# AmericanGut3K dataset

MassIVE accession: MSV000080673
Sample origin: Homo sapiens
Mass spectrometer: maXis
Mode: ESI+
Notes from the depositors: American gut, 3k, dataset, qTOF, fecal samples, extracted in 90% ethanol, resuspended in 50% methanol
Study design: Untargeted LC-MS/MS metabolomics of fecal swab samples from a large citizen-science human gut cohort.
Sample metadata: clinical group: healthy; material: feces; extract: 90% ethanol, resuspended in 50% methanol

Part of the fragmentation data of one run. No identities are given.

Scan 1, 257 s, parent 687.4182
Mass	229.145	199.133	687.416	669.411	89.055	177.109	420.203	487.269	352.150	587.198
intensity	999	832	249	245	191	136	130	126	123	123

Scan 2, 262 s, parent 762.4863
Mass	199.132	762.482	345.186	133.086	200.133	727.454	456.224	760.473	622.513	503.133
intensity	999	987	142	138	138	132	95	81	75	71

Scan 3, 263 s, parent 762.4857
Mass	199.134	762.484	133.085	759.409	727.419	200.135	651.231	89.057	740.327	221.133
intensity	999	421	120	115	79	77	77	71	71	68

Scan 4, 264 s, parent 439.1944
Mass	439.192	119.086	232.133	379.166	134.089	199.127	352.708	437.167	124.080	388.709
intensity	999	142	87	87	80	80	79	76	72	71

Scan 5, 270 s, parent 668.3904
Mass	668.390	551.301	665.353	665.408	430.127	648.348	408.259	415.214	664.433	665.314
intensity	999	90	50	42	38	34	32	30	30	30

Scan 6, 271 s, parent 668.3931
Mass	668.390	385.104	133.088	143.108	303.179	251.146	665.412	475.168	583.383	665.289
intensity	999	196	120	93	93	85	79	71	67	67

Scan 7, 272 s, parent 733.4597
Mass	143.104	133.087	733.453	177.111	157.118	265.163	429.224	341.192	731.372	541.362
intensity	999	409	239	164	151	145	142	136	130	118

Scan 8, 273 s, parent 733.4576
Mass	143.107	177.111	187.135	731.351	301.082	319.204	213.160	615.247	89.061	183.062
intensity	999	231	209	175	150	140	137	128	115	109

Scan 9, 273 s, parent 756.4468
Mass	756.448	429.117	143.106	385.093	752.479	753.429	430.121	575.852	193.056	359.068
intensity	999	174	154	152	144	122	108	98	91	91

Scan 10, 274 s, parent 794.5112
Mass	794.510	143.106	133.084	89.059	171.115	177.118	170.120	787.096	791.268	229.124
intensity	999	772	398	277	202	156	152	149	128	121

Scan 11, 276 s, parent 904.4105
Mass	429.119	193.051	385.085	473.143	133.088	430.116	237.076	901.374	902.478	359.085
intensity	999	798	739	656	532	343	290	290	260	242

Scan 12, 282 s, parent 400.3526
Mass	400.358	398.342	171.140	319.155	398.302	86.032	99.045	184.810	337.223	160.088
intensity	999	147	15	15	15	15	14	14	14	13

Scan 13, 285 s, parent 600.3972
Mass	600.394	169.125	583.367	597.264	133.087	195.143	143.085	171.137	221.039	89.058
intensity	999	531	372	302	275	179	153	149	139	133

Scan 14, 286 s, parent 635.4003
Mass	635.396	133.087	633.310	89.061	633.427	177.112	157.127	633.350	97.068	346.868
intensity	999	245	231	178	178	174	164	148	134	127

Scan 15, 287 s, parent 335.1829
Mass	335.182	204.170	296.017	259.128	115.074	246.086	293.015	323.158	298.147	97.068
intensity	999	74	72	67	65	65	59	59	53	51

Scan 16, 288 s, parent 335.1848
Mass	335.185	260.228	279.238	310.138	313.031	197.154	187.075	275.201	333.210	333.119
intensity	999	165	165	162	155	132	128	128	125	118

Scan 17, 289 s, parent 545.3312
Mass	545.331	422.243	225.187	255.150	335.164	543.279	177.112	175.139	89.059	449.223
intensity	999	480	174	152	105	103	99	88	79	79

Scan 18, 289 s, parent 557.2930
Mass	557.291	143.107	117.089	367.278	177.115	185.877	126.091	349.267	554.339	555.249
intensity	999	129	79	78	68	68	67	60	59	58

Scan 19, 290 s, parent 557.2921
Mass	557.296	555.282	175.135	417.170	259.148	303.171	151.056	532.627	506.547	541.388
intensity	999	125	64	60	55	55	48	43	42	40

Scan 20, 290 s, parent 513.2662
Mass	513.267	461.222	443.207	510.259	133.084	425.195	426.201	178.114	359.172	313.157
intensity	999	316	260	136	134	128	110	106	96	82

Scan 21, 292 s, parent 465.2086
Mass	465.214	145.102	109.062	203.145	407.198	159.117	143.088	227.164	411.295	147.115
intensity	999	116	90	84	83	81	62	60	59	56

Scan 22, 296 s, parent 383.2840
Mass	171.138	172.142	365.254	366.254	127.111	89.058
intensity	999	128	115	36	11	11

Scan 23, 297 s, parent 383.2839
Mass	171.138	365.254	172.142	366.260	173.142	133.086
intensity	999	130	117	22	18	15

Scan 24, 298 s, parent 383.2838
Mass	171.138	172.141	365.256	366.261	147.116	381.185	133.083	89.061
intensity	999	120	76	40	20	17	16	13

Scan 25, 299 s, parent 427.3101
Mass	171.138	409.280	172.141	410.281	89.060	427.308	133.086	177.114	173.145
intensity	999	137	121	38	19	15	14	12	11

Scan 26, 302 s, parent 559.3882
Mass	171.138	541.359	559.388	172.141	542.362	133.086	89.059	177.111	303.218	543.367
intensity	999	250	165	111	77	56	48	29	15	11

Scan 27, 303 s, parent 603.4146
Mass	171.138	603.414	585.385	172.142	586.387	89.059	133.085	177.112	303.216	587.392
intensity	999	243	226	106	67	62	58	32	18	15

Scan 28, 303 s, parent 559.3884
Mass	171.138	541.358	172.142	559.388	542.362	133.086	89.059	177.112	303.217	543.364
intensity	999	195	113	104	66	50	43	25	17	14

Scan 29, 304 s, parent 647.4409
Mass	171.138	647.440	629.411	172.141	133.086	89.059	630.415	177.112	507.279	303.215
intensity	999	204	125	107	69	59	50	27	17	16

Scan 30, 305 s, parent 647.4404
Mass	171.138	647.442	172.142	629.412	89.060	133.085	630.414	177.113	507.277	631.416
intensity	999	217	118	116	71	67	40	34	17	16

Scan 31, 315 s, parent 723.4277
Mass	411.251	721.437	412.256	413.261	437.189	405.157	603.273	222.977	559.280	721.287
intensity	999	227	116	91	57	30	28	23	23	23

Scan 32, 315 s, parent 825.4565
Mass	437.194	438.197	822.552	171.114	821.457	445.232	823.359	135.122	821.509	822.383
intensity	999	283	134	103	86	84	84	77	75	75

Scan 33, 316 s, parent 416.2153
Mass	119.085	135.080	120.089	416.216	281.139	129.057	133.071	107.085	161.133	147.068
intensity	999	144	112	31	22	21	18	17	16	15

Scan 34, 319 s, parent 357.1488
Mass	357.148	314.188	113.059	355.248	268.120	167.084	342.980	92.057	319.225	115.057
intensity	999	142	122	109	80	71	69	64	64	62

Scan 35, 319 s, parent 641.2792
Mass	641.277	639.292	581.259	199.151	521.237	461.212	580.278	259.170	323.259	200.154
intensity	999	337	167	139	123	96	90	75	72	60

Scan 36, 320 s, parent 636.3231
Mass	199.149	559.279	259.169	200.151	129.069	323.259	557.288	497.269	499.250	581.262
intensity	999	410	382	285	259	225	220	217	204	180

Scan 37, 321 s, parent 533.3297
Mass	533.330	531.336	215.122	526.250	387.146	411.248	277.208	338.734	99.044	233.158
intensity	999	125	102	93	87	87	83	83	80	80

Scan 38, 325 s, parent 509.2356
Mass	509.236	329.170	253.219	199.164	149.060	270.224	84.081	111.077	391.190	125.034
intensity	999	200	148	131	123	110	107	107	96	90

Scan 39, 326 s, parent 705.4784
Mass	357.278	358.282	375.290	339.266	247.170	261.184	175.148	147.118	359.286	119.085
intensity	999	333	131	94	50	48	41	40	40	37

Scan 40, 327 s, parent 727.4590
Mass	415.282	416.285	725.325	433.288	413.265	357.282	323.259	358.285	434.300	133.086
intensity	999	290	121	117	108	97	96	96	51	40

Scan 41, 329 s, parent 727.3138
Mass	727.320	725.338	413.271	665.315	667.297	323.253	415.275	226.169	414.267	545.268
intensity	999	504	331	230	155	135	130	106	104	100

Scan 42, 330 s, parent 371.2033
Mass	371.202	337.253	355.262	328.215	346.216	233.197	135.128	347.206	230.104	298.161
intensity	999	93	63	52	49	46	44	38	34	33

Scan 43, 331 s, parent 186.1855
Mass	186.187	163.935	85.039	127.971	101.069	161.963
intensity	999	152	63	61	58	48

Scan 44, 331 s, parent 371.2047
Mass	371.204	337.246	369.211	155.059	98.982	243.147	265.215	268.267	95.084	191.179
intensity	999	65	61	37	36	35	35	35	32	32

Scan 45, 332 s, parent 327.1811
Mass	327.178	159.014	91.058	325.223	267.162	185.026	85.107	207.177	268.207	96.014
intensity	999	166	114	106	91	81	78	73	73	71

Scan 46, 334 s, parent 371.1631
Mass	371.164	328.212	327.193	225.193	369.222	113.130	139.015	347.222	336.334	369.015
intensity	999	107	68	65	61	54	54	54	53	53

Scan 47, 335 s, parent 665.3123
Mass	665.306	357.145	662.381	545.276	663.398	87.043	607.303	511.224	662.419	133.087
intensity	999	313	260	221	197	176	161	158	158	149

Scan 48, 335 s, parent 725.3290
Mass	725.336	545.266	89.059	131.071	665.314	723.357	133.083	723.437	225.163	722.438
intensity	999	188	173	141	139	134	116	111	109	107

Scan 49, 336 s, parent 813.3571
Mass	813.351	811.369	753.327	311.199	754.327	251.179	693.312	751.355	121.101	128.060
intensity	999	245	150	120	96	94	94	92	91	87

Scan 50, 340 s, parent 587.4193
Mass	199.169	569.389	587.418	200.172	570.392	89.059	133.086	177.112	331.248	221.138
intensity	999	216	173	124	65	50	48	31	15	13

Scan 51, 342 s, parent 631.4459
Mass	199.169	631.446	200.173	613.416	614.419	133.085	89.059	177.112	463.252	331.246
intensity	999	159	126	120	58	54	45	19	15	11

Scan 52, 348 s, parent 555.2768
Mass	555.275	553.318	495.263	177.126	435.230	496.239	281.247	159.114	278.016	199.168
intensity	999	287	285	230	190	123	121	107	107	100

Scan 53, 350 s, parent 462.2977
Mass	462.293	459.298	460.305	415.193	433.189	458.166	308.293	397.168	435.141	188.116
intensity	999	317	241	236	226	210	198	150	137	119

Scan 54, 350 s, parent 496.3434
Mass	184.073	199.170	496.344	124.998	481.338	155.011	185.079	446.798	124.944	443.272
intensity	999	300	286	144	123	104	104	96	77	77

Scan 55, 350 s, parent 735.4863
Mass	735.484	733.356	733.447	371.167	253.201	143.088	715.095	133.085	89.059	123.116
intensity	999	213	194	165	159	157	154	144	130	109

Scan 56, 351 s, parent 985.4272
Mass	985.431	983.452	926.413	923.421	925.391	900.990	806.359	981.434	805.365	461.228
intensity	999	451	183	136	116	114	112	108	104	96

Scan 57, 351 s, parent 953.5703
Mass	953.569	171.143	215.125	949.626	454.297	89.061	129.070	950.653	385.198	227.192
intensity	999	224	165	155	119	107	103	94	89	87

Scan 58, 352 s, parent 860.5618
Mass	171.138	860.557	215.126	259.156	265.164	89.061	858.501	698.255	303.176	812.021
intensity	999	839	619	156	142	138	125	109	105	105

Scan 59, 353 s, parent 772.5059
Mass	171.138	772.507	215.128	769.398	259.154	117.089	291.222	769.338	770.400	281.253
intensity	999	779	586	151	133	96	95	90	90	89

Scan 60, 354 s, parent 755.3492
Mass	753.499	755.350	695.322	753.370	253.197	171.138	215.128	635.305	696.333	515.260
intensity	999	961	197	188	147	146	104	94	91	86

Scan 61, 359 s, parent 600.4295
Mass	213.185	600.429	214.189	583.400	133.086	89.058	598.445	177.111	227.202	584.401
intensity	999	444	156	121	113	91	86	61	53	44

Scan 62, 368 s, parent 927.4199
Mass	927.421	925.444	867.403	925.554	807.376	923.546	305.230	868.398	923.440	365.249
intensity	999	254	157	89	72	60	59	55	49	45

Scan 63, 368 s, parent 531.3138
Mass	531.315	133.086	529.339	89.060	80.054	177.114	221.141	385.177	166.091	515.353
intensity	999	219	150	93	92	90	75	55	54	51

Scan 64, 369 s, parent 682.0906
Mass	682.087	133.084	680.432	680.095	177.111	679.430	89.059	247.206	291.233	407.203
intensity	999	715	660	633	508	471	469	320	302	291

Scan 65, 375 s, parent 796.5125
Mass	796.513	595.331	792.560	227.201	228.204
intensity	999	26	25	24	23

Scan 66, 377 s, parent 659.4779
Mass	227.201	659.478	228.204	641.448	133.086	642.451	89.059	177.112	463.253	597.421
intensity	999	250	169	152	56	53	52	37	21	21

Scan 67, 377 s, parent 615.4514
Mass	227.201	228.204	597.422	615.452	89.059	133.086	598.425	177.112	229.208	419.226
intensity	999	154	147	147	48	47	45	23	17	15

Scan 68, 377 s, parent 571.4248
Mass	227.201	228.204	553.396	571.425	554.398	133.086	89.060	177.112	229.207	555.401
intensity	999	162	156	94	54	44	39	21	14	12

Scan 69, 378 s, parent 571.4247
Mass	227.201	553.396	228.204	571.425	554.399	133.086	89.059	177.113	229.206	221.138
intensity	999	199	153	118	60	46	39	22	14	11

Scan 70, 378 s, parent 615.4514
Mass	227.201	228.204	615.452	597.422	133.086	598.425	89.059	177.112	553.394	229.207
intensity	999	164	138	135	50	45	43	21	18	15

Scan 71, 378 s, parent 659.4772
Mass	227.201	228.204	659.478	641.448	133.086	89.059	597.423	642.451	177.111	463.253
intensity	999	173	134	92	57	45	30	29	24	22

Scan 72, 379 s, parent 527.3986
Mass	227.201	228.204	509.370	527.400	510.373	133.086	89.059	177.112	229.206
intensity	999	159	145	49	46	35	33	15	13

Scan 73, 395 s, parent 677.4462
Mass	677.445	675.411	674.456	675.456	675.916	673.445	177.116	619.343	241.206	343.223
intensity	999	170	138	128	60	46	41	36	33	25

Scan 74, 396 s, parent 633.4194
Mass	633.420	631.383	631.441	630.427	631.873	177.113	577.346	242.218	89.059	419.222
intensity	999	150	131	78	39	37	37	29	28	27

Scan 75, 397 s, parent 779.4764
Mass	779.481	777.497	775.478	776.493	227.200	228.203	89.061	723.392	325.275	733.464
intensity	999	201	108	81	79	54	31	27	26	23

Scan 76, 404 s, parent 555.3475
Mass	227.201	555.344	255.233	228.203	89.059	553.304	256.235	133.085	553.358	552.870
intensity	999	650	465	130	88	66	58	55	52	47

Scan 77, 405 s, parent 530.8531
Mass	255.232	256.235	529.300	89.059	133.085	177.112	522.341	254.143	530.859	522.841
intensity	999	147	132	98	86	81	61	59	59	57

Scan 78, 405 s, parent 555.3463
Mass	227.201	555.344	255.231	228.206	553.325	256.236	553.359	133.086	205.103	509.362
intensity	999	519	315	113	60	60	54	50	32	30

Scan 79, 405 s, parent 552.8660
Mass	227.201	255.233	228.203	256.236	133.087	552.862	89.060	509.367	551.268	544.857
intensity	999	452	143	101	86	50	44	39	37	36

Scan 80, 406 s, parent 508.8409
Mass	255.232	227.201	256.235	133.086	506.408	89.059	177.113	508.843	228.205	507.294
intensity	999	276	187	108	82	76	62	52	50	41

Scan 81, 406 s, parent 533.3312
Mass	533.332	255.232	531.353	256.234	227.200	530.851	133.086	177.112	211.205	522.839
intensity	999	601	217	113	100	53	50	35	32	31

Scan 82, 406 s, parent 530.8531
Mass	255.232	256.236	529.306	530.852	133.087	89.060	522.342	211.208	221.141	337.232
intensity	999	288	197	150	94	83	73	58	54	44

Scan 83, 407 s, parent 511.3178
Mass	511.319	255.232	227.200	256.235	228.204	133.086	89.059	500.331	232.129	509.341
intensity	999	624	618	155	92	77	57	41	41	32

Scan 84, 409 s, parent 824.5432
Mass	824.543	255.232	820.589	595.329	256.236
intensity	999	24	23	22	20

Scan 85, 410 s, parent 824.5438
Mass	824.544	255.233	595.329	256.236	820.589
intensity	999	26	25	23	20

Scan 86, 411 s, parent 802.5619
Mass	255.232	256.235	133.086	802.565	89.059	177.112	387.309	221.138	257.239	299.258
intensity	999	182	77	75	64	43	29	24	17	14

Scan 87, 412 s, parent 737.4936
Mass	735.488	737.494	507.279
intensity	999	111	13

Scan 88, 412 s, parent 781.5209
Mass	779.515	781.521	551.305
intensity	999	111	11

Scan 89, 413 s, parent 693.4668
Mass	691.461	693.467	463.251
intensity	999	103	13

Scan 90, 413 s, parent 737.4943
Mass	735.488	737.493	507.278
intensity	999	103	12

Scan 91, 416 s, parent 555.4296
Mass	255.232	256.236	537.400	555.430	538.404	133.086	89.060	257.238	177.113	539.408
intensity	999	172	164	68	54	32	26	21	12	11

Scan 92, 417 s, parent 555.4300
Mass	255.232	537.401	256.236	555.429	538.404	133.086	89.059	257.238	177.113	331.173
intensity	999	170	165	67	56	28	22	21	12	12

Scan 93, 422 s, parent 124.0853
Mass	124.086	83.063
intensity	999	37

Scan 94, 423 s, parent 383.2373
Mass	383.238	381.254	145.104	303.049	165.091	147.075	377.976	381.319	91.055	261.264
intensity	999	163	115	112	109	96	96	93	89	89

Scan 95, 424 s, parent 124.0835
Mass	124.087	83.055	107.059	106.073
intensity	999	47	40	27

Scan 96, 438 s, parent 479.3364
Mass	479.331	269.247	283.261	133.085	177.112	175.094	145.098	284.263	131.086	477.322
intensity	999	208	195	131	99	83	72	66	58	51

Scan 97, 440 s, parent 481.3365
Mass	283.263	133.086	89.059	284.266	177.112	221.136	239.241	175.096	95.086	199.126
intensity	999	277	213	190	129	48	41	37	37	35

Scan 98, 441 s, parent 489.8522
Mass	283.263	284.265	89.060	488.298	133.086	239.238	177.110	95.086	210.119	188.104
intensity	999	228	93	82	62	59	51	42	28	28

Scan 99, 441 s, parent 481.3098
Mass	481.307	283.263	284.267	133.086	89.059	177.112	239.235	221.137	155.099	479.332
intensity	999	846	179	176	151	105	37	27	25	17

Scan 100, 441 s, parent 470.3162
Mass	283.263	284.267	89.059	470.318	239.235	166.090	83.086	81.070	210.118	85.100
intensity	999	174	124	79	72	61	49	45	45	35
